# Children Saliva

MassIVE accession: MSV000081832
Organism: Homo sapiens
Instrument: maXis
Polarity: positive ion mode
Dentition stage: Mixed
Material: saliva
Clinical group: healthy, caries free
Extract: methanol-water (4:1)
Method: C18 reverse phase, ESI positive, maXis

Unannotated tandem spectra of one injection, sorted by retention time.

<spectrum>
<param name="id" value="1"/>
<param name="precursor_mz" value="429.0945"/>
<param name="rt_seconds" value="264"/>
<Mz>429.098 361.739 193.079 276.938 272.057 244.068 409.279 283.150 137.092 167.019 192.069 386.103 410.271 127.109 408.090 101.066</Mz>
<rel>100 65 62 61 54 53 43 37 34 31 30 24 24 19 15 11</rel>
</spectrum>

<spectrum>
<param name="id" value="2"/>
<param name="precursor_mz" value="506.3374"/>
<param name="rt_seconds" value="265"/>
<Mz>506.338 458.412 445.134 416.088 329.186 389.025 486.330 464.952 250.177 503.249 319.908 452.019 498.477 398.808 363.035</Mz>
<rel>100 13 11 9 8 8 8 7 7 7 6 6 4 4 2</rel>
</spectrum>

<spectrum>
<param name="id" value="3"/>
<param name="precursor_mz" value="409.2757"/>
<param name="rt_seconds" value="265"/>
<Mz>101.060 369.072 217.142 407.238 299.112 175.126 371.117 226.115 295.113 351.063 323.312 329.961 294.069 117.091 213.087</Mz>
<rel>100 41 38 31 27 25 25 22 22 21 20 20 19 19 16</rel>
</spectrum>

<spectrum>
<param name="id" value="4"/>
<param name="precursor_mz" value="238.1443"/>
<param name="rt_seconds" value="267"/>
<Mz>178.124 179.074 123.079 221.123</Mz>
<rel>100 32 25 17</rel>
</spectrum>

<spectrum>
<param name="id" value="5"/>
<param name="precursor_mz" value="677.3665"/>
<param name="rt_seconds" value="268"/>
<Mz>283.150 646.339 207.101 645.334 177.090 613.310 584.306 627.340 84.045 614.320 531.512 359.204 583.323 89.058 551.300 315.190 178.099 253.147 479.218 615.338 156.981 675.453 329.073 250.034 659.344 319.185 225.841 414.185</Mz>
<rel>100 66 64 60 50 42 41 35 34 29 28 27 27 27 27 26 25 25 25 25 24 24 24 24 23 23 22 22</rel>
</spectrum>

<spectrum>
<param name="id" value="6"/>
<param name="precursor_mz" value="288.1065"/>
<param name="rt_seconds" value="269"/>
<Mz>288.105 167.013 149.090 216.111 119.048 139.010 185.041 220.136 108.052 103.054 262.078 226.051 137.095 214.083 246.058 266.109 172.931</Mz>
<rel>100 19 9 7 7 7 7 6 6 6 6 6 5 5 5 4 2</rel>
</spectrum>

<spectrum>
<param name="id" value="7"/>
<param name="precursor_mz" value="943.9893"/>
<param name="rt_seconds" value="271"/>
<Mz>943.986 880.995 725.436 431.029 857.371 449.003 893.855 789.600 210.846 346.735 254.093 353.861 642.002 228.098 576.773 393.069 727.064 802.541 463.081 528.075 631.662 942.290 630.094 749.385 263.212 914.345 922.858</Mz>
<rel>100 30 28 23 22 21 21 20 19 18 17 17 17 16 16 16 16 13 13 12 10 9 9 7 7 6 5</rel>
</spectrum>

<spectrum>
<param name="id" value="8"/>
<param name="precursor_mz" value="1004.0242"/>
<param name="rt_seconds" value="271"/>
<Mz>943.994 649.886 504.910 456.834 777.008 837.441 651.528 338.240 945.035 719.823 484.685 426.144 948.745 602.682 250.183 259.889 867.183 529.154 706.004 744.762 819.790 945.666 982.868 850.489 922.984 991.612 944.079 625.339</Mz>
<rel>100 23 19 19 16 15 15 15 14 14 13 13 13 12 12 12 12 11 11 11 11 11 11 10 10 10 10 10</rel>
</spectrum>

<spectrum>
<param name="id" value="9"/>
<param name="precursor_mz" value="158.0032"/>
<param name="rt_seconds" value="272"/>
<Mz>158.002 106.988 141.062 124.969 139.082 115.961 124.997 116.967</Mz>
<rel>100 37 23 20 20 19 9 9</rel>
</spectrum>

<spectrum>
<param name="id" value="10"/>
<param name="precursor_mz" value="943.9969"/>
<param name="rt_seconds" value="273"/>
<Mz>943.986 724.464 535.563 907.985 851.141 887.982 907.819 289.995 289.166 765.826 600.921 799.650 507.042 595.033 655.103 525.267 627.065 906.117 212.186</Mz>
<rel>100 29 25 22 20 18 17 16 15 14 13 13 13 12 11 10 10 9 4</rel>
</spectrum>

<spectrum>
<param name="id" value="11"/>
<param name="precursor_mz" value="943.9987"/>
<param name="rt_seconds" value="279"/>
<Mz>943.994 923.032 584.136 672.924 229.117 926.276 400.126 262.099 835.642 513.679 356.831 941.447 196.869 883.469 508.753 422.090 259.064 353.886 525.254 911.355 675.842 489.148 582.893 844.832 826.714 293.103 880.907 831.760</Mz>
<rel>100 25 24 21 21 19 18 17 17 16 16 15 15 14 14 14 13 13 13 13 13 12 12 12 12 11 11 10</rel>
</spectrum>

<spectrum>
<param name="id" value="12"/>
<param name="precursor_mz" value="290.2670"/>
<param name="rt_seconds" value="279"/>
<Mz>290.265 242.249 123.085 190.824 183.987 176.965 261.052 231.204 229.241 271.077 192.084 122.112</Mz>
<rel>100 39 11 11 10 10 10 8 6 5 5 3</rel>
</spectrum>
